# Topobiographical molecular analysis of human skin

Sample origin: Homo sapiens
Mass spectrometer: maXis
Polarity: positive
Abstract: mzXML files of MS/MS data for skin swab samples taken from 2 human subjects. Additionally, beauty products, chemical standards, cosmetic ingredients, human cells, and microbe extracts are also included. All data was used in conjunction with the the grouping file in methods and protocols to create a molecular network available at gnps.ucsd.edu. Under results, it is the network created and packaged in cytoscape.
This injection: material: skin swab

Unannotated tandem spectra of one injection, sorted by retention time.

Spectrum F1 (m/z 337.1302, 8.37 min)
strong (>30%): 91.0540 106.0634 133.0983 134.0969 139.0748 152.0557 184.8903 207.2126 286.1795 308.9056 335.1772

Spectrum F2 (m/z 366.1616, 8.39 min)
strong (>30%): 163.0746 296.8615

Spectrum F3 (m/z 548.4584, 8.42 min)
strong (>30%): 115.1090 173.1544 539.9110 540.4135 540.9191 542.3885
medium (5-30%): 117.0891 175.1327 233.1991 241.2060 243.1734 272.2003 291.2162 327.7585 385.8013 539.4985 542.8925 543.8805

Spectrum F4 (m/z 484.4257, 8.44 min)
strong (>30%): 211.1326
medium (5-30%): 99.0435 129.0534 133.0992 141.1128 175.1118 193.1219 212.1339 481.3596
weak (<5%): 105.0701 109.1028 113.0593 147.1167 159.1016 165.1270 194.1233 465.3860 482.3744

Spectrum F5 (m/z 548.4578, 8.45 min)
strong (>30%): 539.9124 540.4146
medium (5-30%): 115.1115 173.1535 175.1316 231.1951 233.1747 241.1983 269.7193 270.2204 298.7387 301.2138 327.7645 540.9189 541.4194 542.3925 542.8920 543.3979

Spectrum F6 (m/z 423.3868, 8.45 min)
strong (>30%): 105.0732 109.0991 121.1004 133.1001 177.1653 219.1739 245.2274 327.2678 339.2710
medium (5-30%): 91.0521 93.0716 119.0863 134.1049 189.1679 191.1749 203.1387 205.1940 328.2721

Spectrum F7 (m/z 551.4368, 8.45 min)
strong (>30%): 539.9120 540.4136 540.9141 542.8941 548.4263 548.9299 549.4301
medium (5-30%): 115.1113 117.0906 173.1538 231.1969 233.1733 243.1743 269.7197 272.1949 327.7605 542.3914 543.3875

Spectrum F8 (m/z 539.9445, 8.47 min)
strong (>30%): 115.1112 173.1541 231.1945 233.1749 269.7196 298.7409
medium (5-30%): 117.0909 174.1543 175.1318 214.1538 241.1990 272.1979 289.2355 299.2394 327.7549 347.2775 405.3241 463.3634

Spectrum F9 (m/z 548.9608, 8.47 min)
strong (>30%): 173.1527 539.9146 540.4151
medium (5-30%): 115.1125 117.0912 175.1331 231.1952 233.1735 243.1755 269.7192 272.1964 298.7407 327.7617 540.9166 541.4204 542.3915 542.8922 543.3943

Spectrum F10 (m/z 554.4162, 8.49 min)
strong (>30%): 542.3914 542.8928 550.9043 551.4071 551.9080
medium (5-30%): 115.1105 173.1540 185.1343 214.1550 231.1950 243.1763 272.1953 272.6982 301.2203 543.3895 543.8944 544.4053 552.4114

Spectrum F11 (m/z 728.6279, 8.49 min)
strong (>30%): 133.0860 337.1046 711.5624 712.5649
medium (5-30%): 177.1098 203.1659 253.2904 277.1079 281.2536 309.1803 327.1815 367.7904 391.0271 482.2054 491.3643 570.4738 647.4271 713.5585

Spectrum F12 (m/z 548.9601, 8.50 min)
strong (>30%): 173.1535 539.9126 540.4146 542.3911
medium (5-30%): 115.1108 117.0907 214.1551 231.1954 233.1744 243.1757 269.7198 270.2199 289.2368 298.7392 540.9166 541.4149 542.8919 543.3913

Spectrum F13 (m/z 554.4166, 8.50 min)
strong (>30%): 550.9045 551.4061 551.9078
medium (5-30%): 115.1112 117.0920 173.1523 185.1315 214.1536 243.1764 272.1948 542.3939 542.8915 543.3925 543.8944 552.4104 552.9103
weak (<5%): 301.2187 430.2826

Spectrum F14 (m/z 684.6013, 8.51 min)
strong (>30%): 117.0875 177.1089 309.1888 366.1363 367.1436 667.5308 668.5369
medium (5-30%): 105.0707 123.0805 130.0539 135.1014 159.1132 217.1452 382.8067 386.3742 407.3263 459.3398 669.4702

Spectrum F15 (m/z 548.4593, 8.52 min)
strong (>30%): 173.1537 539.9140 540.4147
medium (5-30%): 115.1119 117.0912 175.1320 231.1950 233.1739 269.7201 272.1973 289.2378 298.7394 327.7604 540.9163 542.3915 542.8911 543.3934
weak (<5%): 243.1769

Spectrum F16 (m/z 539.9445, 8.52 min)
strong (>30%): 115.1116 173.1539 231.1964 233.1745 269.7186 298.7423
medium (5-30%): 117.0910 174.1555 175.1336 214.1547 243.1773 251.1883 272.1959 289.2382 291.2135 327.7633 328.2630 347.2752

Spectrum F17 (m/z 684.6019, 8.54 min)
strong (>30%): 667.5332
medium (5-30%): 111.1182 113.1358 177.1095 197.2248 235.2041 245.1340 253.1517 264.2731 297.3162 341.3484 366.1449 371.2321 407.3723 415.2609 419.3323 668.5343 680.9803

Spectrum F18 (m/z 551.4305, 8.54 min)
strong (>30%): 115.1122 173.1532 539.9140 540.4139 540.9153 542.3907 548.4277 548.9286 549.4307
medium (5-30%): 117.0907 214.1537 231.1934 233.1724 269.7196 272.1952 289.2354 541.4160 542.8917

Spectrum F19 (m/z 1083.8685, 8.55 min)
strong (>30%): 1079.8228 1080.8202 1081.7828 1081.8242
medium (5-30%): 116.1064 149.0917 173.1512 232.1983 284.8559 332.0687 379.2014 401.9370 458.3559 465.3760 530.6824 917.1700 1063.7684 1078.8167

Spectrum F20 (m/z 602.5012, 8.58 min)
strong (>30%): 149.0699 184.0614 227.1996 235.2134 284.2758 287.2233 332.9825 365.1377 367.1501 376.2458 408.7981 599.3503 599.4503 600.4310

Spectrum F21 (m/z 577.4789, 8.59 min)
strong (>30%): 214.1556 568.9364 569.4321 571.9183
medium (5-30%): 115.1145 173.1511 175.9476 237.2240 243.1765 337.1056 413.2721 511.3781 563.4249 569.0262 569.9341 570.4384 571.7825 575.4229

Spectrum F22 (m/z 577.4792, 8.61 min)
strong (>30%): 115.1108 173.1523 568.9357 569.4358
medium (5-30%): 124.0973 231.1957 269.7193 272.1944 291.2208 298.7397 327.7622 347.2823 385.7922 569.9388 571.4120 571.9155 575.4116 575.4725

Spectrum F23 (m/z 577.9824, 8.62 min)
strong (>30%): 115.1095 173.1519 568.9350 569.4350 571.4086
medium (5-30%): 117.0923 175.1372 176.1363 231.1946 233.1749 243.1750 269.7133 298.7354 327.7560 463.3687 569.9399 570.4377 571.9132

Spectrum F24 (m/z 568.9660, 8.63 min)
strong (>30%): 173.1533 269.7205
medium (5-30%): 115.1104 117.0898 174.1569 175.1342 231.1949 233.1807 241.1979 289.2345 291.2148 298.7364 301.2153 308.2386 347.2854 369.2671 385.8000 463.3549

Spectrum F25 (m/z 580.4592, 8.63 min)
strong (>30%): 568.9342 569.4351 577.4463 577.9471
medium (5-30%): 115.1116 117.0906 173.1528 231.1948 233.1750 269.7176 301.2193 328.2626 569.9334 571.4120 571.9139 572.4173 578.4485 578.9514

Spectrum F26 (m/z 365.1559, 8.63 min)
strong (>30%): 119.0859 163.0748 165.0841 181.0849 238.9111 243.0997

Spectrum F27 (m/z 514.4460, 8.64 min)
strong (>30%): 95.0854 106.0348 117.0897 121.0663 123.0761 133.0823 150.0107 177.0919 178.0935 184.9931 192.9485 261.1185 261.8837 400.8894 420.3957 471.3784 477.3931 477.4322

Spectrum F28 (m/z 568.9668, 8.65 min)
strong (>30%): 115.1106 173.1532 231.1957 233.1752 269.7186 270.2184 289.2370 298.7366
medium (5-30%): 117.0902 174.1558 175.1334 214.1555 243.1772 251.1868 272.1937 299.2418 327.7585 405.3179

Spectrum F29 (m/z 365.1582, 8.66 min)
strong (>30%): 107.9679 128.9566 208.1409 243.1041

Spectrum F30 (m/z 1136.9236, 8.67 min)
strong (>30%): 115.1124 117.0910 121.1056 133.0823 173.1535 231.1966 234.0530 255.2120 271.1432 361.0423 387.7863 524.3581 683.3899 741.3666 787.0393 798.7509 909.7913 1120.8085

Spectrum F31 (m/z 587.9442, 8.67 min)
strong (>30%): 115.1117 117.0897 193.0010 203.0921 247.0553 250.1759 277.2215 309.7064 359.7590 457.3180 579.3949 579.8974 580.4000 580.7527 581.0824 582.9426 585.4467 586.4207

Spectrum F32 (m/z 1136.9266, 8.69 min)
strong (>30%): 99.0815 173.1540 249.2068 302.8625 582.4020 1091.5620 1119.8243
medium (5-30%): 123.9400 231.1603 231.1968 347.2757 495.2632 1043.8424 1077.9225 1118.7390 1120.8452 1123.7373 1134.4609

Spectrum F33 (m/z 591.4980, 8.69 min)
strong (>30%): 173.1516 175.1267 227.1984 252.1531 568.9124 571.4189 582.9459 583.9464 587.9153 588.4087 588.9095 589.2424 589.4024 589.8797
medium (5-30%): 123.1202 289.2044 342.2647 414.1455

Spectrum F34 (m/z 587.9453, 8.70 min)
strong (>30%): 115.1099 173.1551 295.2278 335.2319 481.2627 579.4023 579.8956 582.9450 585.4472 586.4324
medium (5-30%): 117.0920 232.1911 236.1351 301.2661 346.2339 533.4846 580.4115 581.0977

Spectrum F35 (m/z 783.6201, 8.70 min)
strong (>30%): 780.5928 781.0953 781.5944
medium (5-30%): 115.1107 117.0910 173.1535 175.1324 231.1920 233.1758 337.1042 772.0969 772.5897 782.0944
weak (<5%): 99.0795 157.1181 159.1389 269.7211 737.5151

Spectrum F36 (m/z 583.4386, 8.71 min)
strong (>30%): 579.9249 580.4267 580.9294
medium (5-30%): 115.1112 173.1519 214.1548 243.1776 571.4107 571.9135 572.4133 581.4305 581.9350
weak (<5%): 231.1967 272.1972 272.7022 301.2195 429.2856 572.9115

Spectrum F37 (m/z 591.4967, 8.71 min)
strong (>30%): 227.1997 579.9100 582.9504 587.9030 588.4093 588.9058 589.4169
medium (5-30%): 115.1095 117.0890 173.1522 249.1630 251.1597 255.1931 337.1157 370.7589 579.4006 583.4479 588.7480

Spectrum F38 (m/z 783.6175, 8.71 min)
strong (>30%): 780.5931 781.0950 781.5965
medium (5-30%): 115.1116 117.0912 173.1536 231.1969 233.1715 292.2229 617.4996 772.0741 780.5316 782.0960
weak (<5%): 174.1431 327.7615 349.2604 366.1420 779.9300

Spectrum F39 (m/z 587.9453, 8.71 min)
strong (>30%): 117.0919 173.1167 173.1545 232.2045 295.2314 298.7352 309.2239 370.2500 420.8688 503.3029 522.3162 579.3923 579.8926 580.4249 582.9423 584.4106 584.9191 586.0981

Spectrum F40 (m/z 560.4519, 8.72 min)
strong (>30%): 115.1110 173.1536 175.1328 233.1739
medium (5-30%): 117.0930 141.1128 174.1568 189.1510 203.1660 231.1947 232.1893 234.1796 289.2411 291.2173 407.3058 465.3466 484.3541 557.9055

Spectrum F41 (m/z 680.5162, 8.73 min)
strong (>30%): 383.1412 439.2087 495.2690 663.4552 664.4559
medium (5-30%): 269.7115 327.0775 327.7574 337.1036 357.7861 365.1330 366.1467 384.1410 440.2089 477.3154 607.3945 608.3947 665.4537

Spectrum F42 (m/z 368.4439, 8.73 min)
strong (>30%): 365.1417 366.1404
medium (5-30%): 141.1081 223.1246

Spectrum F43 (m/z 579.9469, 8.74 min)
strong (>30%): 568.9337 569.4360 577.4484 577.9498
medium (5-30%): 115.1113 117.0908 173.1536 231.1949 233.1747 269.7178 272.1967 298.7392 301.2189 569.9359 571.4109 571.9139 572.4156
weak (<5%): 175.1324

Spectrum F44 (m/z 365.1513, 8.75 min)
strong (>30%): 105.0341 112.1182 113.0632 226.0952 243.0981 275.1917 363.1990

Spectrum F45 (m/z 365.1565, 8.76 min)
strong (>30%): 103.0750 107.9646 141.1293 177.0915 243.0978

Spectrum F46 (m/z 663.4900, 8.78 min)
strong (>30%): 251.0454 327.0761 383.1399 439.2032 607.3885
medium (5-30%): 235.1586 250.2060 255.2439 327.4010 328.0807 384.1406 496.2620 551.3298 552.3270 608.3970 609.3921 661.4635 661.9719

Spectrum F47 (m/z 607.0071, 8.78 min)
strong (>30%): 112.0823 115.1128 117.0923 135.1176 173.1530 231.2005 233.1691 243.1708 255.2312 328.2577 543.3663 596.4918 597.9570 598.4533 600.4396 600.9772 605.4144 605.4648

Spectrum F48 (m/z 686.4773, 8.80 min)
strong (>30%): 207.0211 233.9103 259.2618 265.1712 271.1566 283.2679 321.2392 324.3325 347.1855 365.1390 384.1496 386.1479 419.1332 434.6932 475.2022 666.4361 683.6035 684.5484

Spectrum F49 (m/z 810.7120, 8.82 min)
strong (>30%): 145.1223 217.1791 289.2373
medium (5-30%): 146.1244 218.1843 290.2420 361.2929 362.2906 433.3542 434.3582 505.4104 577.4661 793.6371 794.6417
weak (<5%): 365.1341 507.4233 649.5359 722.5815

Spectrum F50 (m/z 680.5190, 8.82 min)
strong (>30%): 327.0775 383.1393 439.2031 495.2674 663.4540 664.4595
medium (5-30%): 251.0448 307.1117 328.0812 337.1068 366.1389 384.1432 440.2068 496.2726 607.3919 608.3932 665.4592
weak (<5%): 365.1361

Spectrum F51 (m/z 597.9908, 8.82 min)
strong (>30%): 115.1105 117.0899 141.1129 173.1535 214.1570 231.1942 232.2007 233.1757 298.7406 405.3239 596.4750
medium (5-30%): 174.1561 269.7191 289.2331 389.2523 407.3003 415.3322 463.3686

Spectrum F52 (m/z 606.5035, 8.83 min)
strong (>30%): 115.1121 173.1541 597.9559 598.4590 598.9586 600.4351
medium (5-30%): 117.0911 175.1325 231.1961 233.1751 269.7187 270.2227 272.1984 298.7386 299.2440 327.7603 600.9344 601.4351

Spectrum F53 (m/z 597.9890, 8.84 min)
strong (>30%): 115.1111 173.1545 231.1940 233.1745 241.2007 269.7201 327.7589
medium (5-30%): 117.0914 174.1580 270.2227 289.2370 298.7411 299.2396 301.2162 328.2532 347.2823 349.2559 357.2775

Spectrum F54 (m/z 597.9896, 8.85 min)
strong (>30%): 115.1110 173.1526 231.1959 233.1739 269.7184
medium (5-30%): 117.0903 174.1571 214.1548 232.1984 241.1992 270.2225 272.1966 289.2372 291.2160 298.7408 299.2417 327.7628 347.2779

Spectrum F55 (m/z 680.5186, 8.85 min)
strong (>30%): 327.0773 383.1397 439.2032 663.4534 664.4562
medium (5-30%): 251.0440 328.0788 337.1054 365.1349 366.1400 384.1447 440.2036 495.2651 496.2719 607.3896 608.3876 665.4576
weak (<5%): 307.1066

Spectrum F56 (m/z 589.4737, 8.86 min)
strong (>30%): 173.1539 175.1322 231.1944 233.1761
medium (5-30%): 115.1099 117.0915 203.1631 261.2039 289.2328 291.2160 465.3319 541.3939 580.4272 580.7674 586.7742 586.9308 587.3246 587.4174

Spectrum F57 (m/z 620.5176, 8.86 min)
strong (>30%): 115.1114 173.1528 231.1998 251.1818 405.3164 608.9026 611.9734 612.4760 616.9374 617.4285 617.4760 617.9380 618.1447 618.4363 618.5520
medium (5-30%): 175.1371 325.2820 443.6844

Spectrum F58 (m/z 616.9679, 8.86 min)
strong (>30%): 117.0897 173.1527 270.2275 280.1813 330.7407 338.2419 359.2654 396.2813 597.9503 608.4158 608.9160 611.9655 612.4724 612.9333 613.4269 613.4843 613.9398 614.4331

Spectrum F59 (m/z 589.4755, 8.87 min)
strong (>30%): 115.1111 117.0912 173.1535 175.1344 231.1940 233.1739 291.2128 349.2610
medium (5-30%): 116.1149 174.1580 231.1601 234.1818 243.1783 465.3411 582.4224 586.4366 587.3203 587.4159

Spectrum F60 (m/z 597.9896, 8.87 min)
strong (>30%): 173.1536 231.1957 233.1737 269.7187
medium (5-30%): 115.1112 117.0912 174.1577 175.1328 243.1763 270.2208 272.1971 289.2350 298.7405 301.2156 327.7609 356.7810 385.8063 405.3198
